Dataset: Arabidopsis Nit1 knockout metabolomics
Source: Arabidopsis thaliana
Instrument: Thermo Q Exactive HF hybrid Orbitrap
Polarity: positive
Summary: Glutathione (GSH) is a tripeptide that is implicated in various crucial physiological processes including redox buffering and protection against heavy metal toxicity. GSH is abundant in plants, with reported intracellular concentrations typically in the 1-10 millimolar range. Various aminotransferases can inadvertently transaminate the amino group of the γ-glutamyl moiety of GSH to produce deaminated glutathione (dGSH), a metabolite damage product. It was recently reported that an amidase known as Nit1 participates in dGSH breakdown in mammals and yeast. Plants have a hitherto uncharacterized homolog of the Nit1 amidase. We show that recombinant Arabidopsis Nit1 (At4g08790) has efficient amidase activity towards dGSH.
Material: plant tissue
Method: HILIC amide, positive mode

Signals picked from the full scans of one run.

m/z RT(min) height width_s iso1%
107.0857 3.39 7.9e5 8 -
121.1013 3.39 7.7e5 8 -
95.0857 3.41 4.4e6 7 9
149.0963 3.41 3.1e6 9 12
123.0806 3.41 1.4e6 9 -
224.0681 3.41 1.2e6 7 -
135.1170 3.42 4.0e6 8 14
225.0892 3.42 3.6e6 7 -
425.1576 3.42 2.5e6 10 29
388.2053 3.42 2.5e6 7 -
161.1326 3.42 2.4e6 8 17
84.0445 3.42 2.1e6 15 -
179.1434 3.42 1.2e6 9 -
119.0857 3.42 1.2e6 8 -
113.0598 3.42 1.1e6 8 -
165.1277 3.42 8.9e5 6 -
158.0272 3.43 4.6e6 13 -
104.0708 3.44 4.1e6 2 -
162.0762 3.44 1.3e6 6 -
139.0504 3.45 4.0e6 6 7
144.0657 3.46 7.7e5 8 -
282.1558 3.46 3.0e6 4 9
192.0769 3.46 2.8e6 3 13
445.2550 3.46 2.6e6 8 22
381.1145 3.46 2.4e6 6 -
118.0653 3.46 2.3e6 25 -
346.0774 3.46 1.8e6 6 14
432.2596 3.46 1.4e6 10 -
84.0445 3.48 2.1e6 3 -
189.1276 3.49 4.2e6 8 -
780.5545 3.49 3.8e6 17 48
139.9148 3.49 2.9e6 5 -
783.5736 3.49 1.5e6 19 -
339.1080 3.49 1.3e6 3 16
240.8664 3.49 9.6e5 5 -
147.1170 3.49 7.8e5 8 -
84.0446 3.52 2.1e6 4 -
131.0534 3.52 7.6e5 6 -
156.1134 3.52 3.2e6 4 7
241.1437 3.52 3.0e6 4 13
268.1394 3.52 2.6e6 7 12
120.0446 3.52 2.6e6 3 8
538.2290 3.52 2.4e6 4 31
220.0820 3.52 1.3e6 6 -
226.1521 3.52 1.3e6 7 -
289.0558 3.52 1.2e6 11 14
137.0599 3.52 9.3e5 6 -
223.1333 3.52 9.2e5 5 15
94.0653 3.52 9.0e5 4 -
123.1170 3.52 8.8e5 6 -
296.1345 3.52 8.1e5 13 -
192.0505 3.52 8.0e5 8 -
381.0824 3.52 7.9e5 2 -
202.1262 3.52 7.8e5 24 14
328.1429 3.53 5.0e6 1 -
130.0653 3.53 4.8e6 2 8
378.1764 3.53 3.7e6 4 20
571.4729 3.53 3.3e6 1 43
760.5135 3.53 3.0e6 1 45
211.1332 3.53 2.4e6 1 -
762.5283 3.53 2.3e6 1 47
231.1594 3.53 1.7e6 2 -
575.5046 3.53 1.6e6 1 44
159.0442 3.53 1.6e6 3 18
240.0868 3.53 1.6e6 2 -
264.1269 3.53 1.5e6 1 17
574.4920 3.53 1.1e6 1 -
300.1083 3.53 1.0e6 3 16
764.5435 3.53 9.4e5 1 44
174.1127 3.53 9.3e5 8 -
263.0952 3.53 9.2e5 1 -
205.0499 3.53 7.9e5 3 -
834.5405 3.54 3.6e6 3 44
758.5699 3.54 2.7e6 26 46
353.1923 3.54 1.8e6 6 16
305.1500 3.54 1.5e6 14 19
341.0560 3.54 8.6e5 7 -
88.0758 3.56 3.4e6 9 -
84.0446 3.56 1.7e6 2 -
84.0446 3.59 1.6e6 3 -
778.5390 3.61 1.8e6 23 -
154.0501 3.61 2.6e6 14 9
162.0552 3.63 4.5e6 7 10
118.0653 3.63 2.3e6 7 -
61.0400 3.63 1.1e6 12 -
102.1279 3.64 3.3e6 3 -
756.5546 3.65 2.6e6 26 -
212.1034 3.65 1.1e6 9 -
779.5423 3.65 9.2e5 23 -
118.0653 3.68 2.0e6 22 -
228.0868 3.69 7.9e5 8 12
61.0400 3.70 1.1e6 2 -
193.0499 3.72 1.7e6 10 12
144.9824 3.72 4.3e6 10 -
343.1181 3.72 9.1e5 12 -
373.1287 3.72 8.4e5 13 -
176.0920 3.74 7.9e5 7 -
146.0636 3.76 4.5e6 6 -
84.0445 3.76 1.5e6 7 -
252.1094 3.78 2.9e6 12 11
